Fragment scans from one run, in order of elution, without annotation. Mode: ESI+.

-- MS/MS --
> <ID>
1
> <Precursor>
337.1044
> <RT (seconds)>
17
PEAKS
69.0568(40)
80.9480(999)
82.9449(170)
90.9767(143)
103.8910(41)
164.9207(52)
278.8937(49)
283.6855(42)
286.7596(46)
337.1045(769)

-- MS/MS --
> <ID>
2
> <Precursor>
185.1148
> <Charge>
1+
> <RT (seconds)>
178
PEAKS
59.0598(65)
84.9596(405)
102.9702(138)
120.9808(76)
162.0069(153)
185.1148(999)

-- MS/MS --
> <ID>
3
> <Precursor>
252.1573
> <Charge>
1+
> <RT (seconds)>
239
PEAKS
92.8862(55)
203.0953(77)
229.0755(110)
247.0840(220)
252.1569(999)

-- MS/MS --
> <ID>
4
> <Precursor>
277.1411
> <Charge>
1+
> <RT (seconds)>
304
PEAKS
198.8127(63)
277.1410(999)

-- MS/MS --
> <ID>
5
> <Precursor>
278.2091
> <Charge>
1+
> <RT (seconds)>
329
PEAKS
55.0320(64)
91.0542(145)
105.0699(116)
139.0737(73)
233.1330(134)
278.2108(999)

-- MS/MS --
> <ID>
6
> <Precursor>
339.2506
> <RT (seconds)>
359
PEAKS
57.0704(180)
58.9243(46)
111.8953(62)
120.0961(56)
167.1060(113)
336.8832(62)
339.2506(999)

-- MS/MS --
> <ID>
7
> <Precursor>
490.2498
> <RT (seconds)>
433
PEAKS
167.1065(77)
177.1270(31)
233.1900(726)
235.1690(79)
301.1797(999)
357.2422(638)

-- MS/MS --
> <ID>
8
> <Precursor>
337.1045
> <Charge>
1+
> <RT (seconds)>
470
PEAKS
64.9777(822)
179.7853(60)
200.9519(146)
337.1043(999)

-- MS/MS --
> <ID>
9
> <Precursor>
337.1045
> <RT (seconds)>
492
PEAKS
64.9777(999)
73.9315(55)
87.0653(48)
95.9693(52)
134.8471(63)
197.9192(52)
200.9525(132)
307.0332(57)
337.1043(969)

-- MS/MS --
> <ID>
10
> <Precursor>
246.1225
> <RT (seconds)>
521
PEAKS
162.0652(313)
189.0517(322)
204.0749(107)
246.1227(999)

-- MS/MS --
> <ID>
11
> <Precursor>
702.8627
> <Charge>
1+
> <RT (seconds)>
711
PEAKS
90.9766(441)
158.9640(512)
226.9515(999)
294.9396(30)
362.9262(134)

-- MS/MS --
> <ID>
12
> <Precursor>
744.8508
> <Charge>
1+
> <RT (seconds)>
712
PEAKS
52.9737(32)
64.9777(615)
87.0255(40)
91.0953(31)
109.9054(43)
158.9640(45)
200.9520(999)
226.9499(49)
264.0775(43)
274.0894(42)
336.9263(347)
359.7115(44)
376.2629(39)
404.9150(74)
738.7104(37)

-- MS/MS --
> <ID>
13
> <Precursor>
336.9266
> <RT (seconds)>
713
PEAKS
64.9778(999)
200.9521(132)

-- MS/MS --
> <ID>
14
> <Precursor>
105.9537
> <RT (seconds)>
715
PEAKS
60.9869(58)
64.9276(630)
78.9972(142)
97.0076(999)
99.0032(94)

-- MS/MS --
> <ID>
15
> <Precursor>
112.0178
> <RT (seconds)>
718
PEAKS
70.9420(605)
88.0042(69)
88.9523(448)
89.0019(999)
97.0095(35)
98.0072(487)
106.9628(136)

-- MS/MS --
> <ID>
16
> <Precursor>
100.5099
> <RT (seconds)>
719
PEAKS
57.9353(205)
58.9431(61)
59.0608(45)
59.9307(999)
72.9374(368)
75.9455(80)
89.0020(400)
90.9476(285)
93.9559(110)
98.0072(236)

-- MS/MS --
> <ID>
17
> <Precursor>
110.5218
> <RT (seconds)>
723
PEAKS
72.9373(36)
77.9989(174)
87.0040(999)
88.0041(150)
90.9476(43)
96.0092(53)
97.0094(57)

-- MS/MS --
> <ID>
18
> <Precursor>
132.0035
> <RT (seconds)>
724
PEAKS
62.9294(365)
72.9373(999)
73.0286(35)
88.0042(464)
89.0019(187)
90.9032(256)
90.9476(759)
97.0094(274)
98.0072(126)
99.0031(248)
100.0242(36)
108.9138(35)
108.9582(235)
113.9636(697)
115.9639(86)
117.9593(32)
121.9660(286)
122.0191(505)
126.9241(34)

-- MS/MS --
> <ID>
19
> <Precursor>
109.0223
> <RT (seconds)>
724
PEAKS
67.9351(999)
68.9429(34)
72.9373(44)
77.0012(89)
85.9454(61)
86.0064(709)
90.9477(40)
95.0116(67)
103.9559(41)

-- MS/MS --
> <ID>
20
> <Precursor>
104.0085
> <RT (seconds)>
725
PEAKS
60.9580(33)
60.9869(55)
62.9294(614)
78.9972(161)
97.0076(999)
99.0032(81)

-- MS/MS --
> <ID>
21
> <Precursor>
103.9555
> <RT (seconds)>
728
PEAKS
60.9869(41)
62.9294(330)
78.9972(130)
97.0076(999)
99.0032(74)

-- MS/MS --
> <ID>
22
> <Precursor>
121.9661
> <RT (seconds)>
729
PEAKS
56.9653(248)
62.9294(510)
70.0128(180)
71.9405(46)
78.9971(76)
79.0180(999)
80.9312(79)
88.0231(420)
97.0076(641)
98.9413(56)
99.0032(120)
103.9556(58)
104.0083(61)
116.9660(72)
120.0233(39)
121.9660(736)

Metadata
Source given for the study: environmental samples
Mass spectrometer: Q Exactive
Method: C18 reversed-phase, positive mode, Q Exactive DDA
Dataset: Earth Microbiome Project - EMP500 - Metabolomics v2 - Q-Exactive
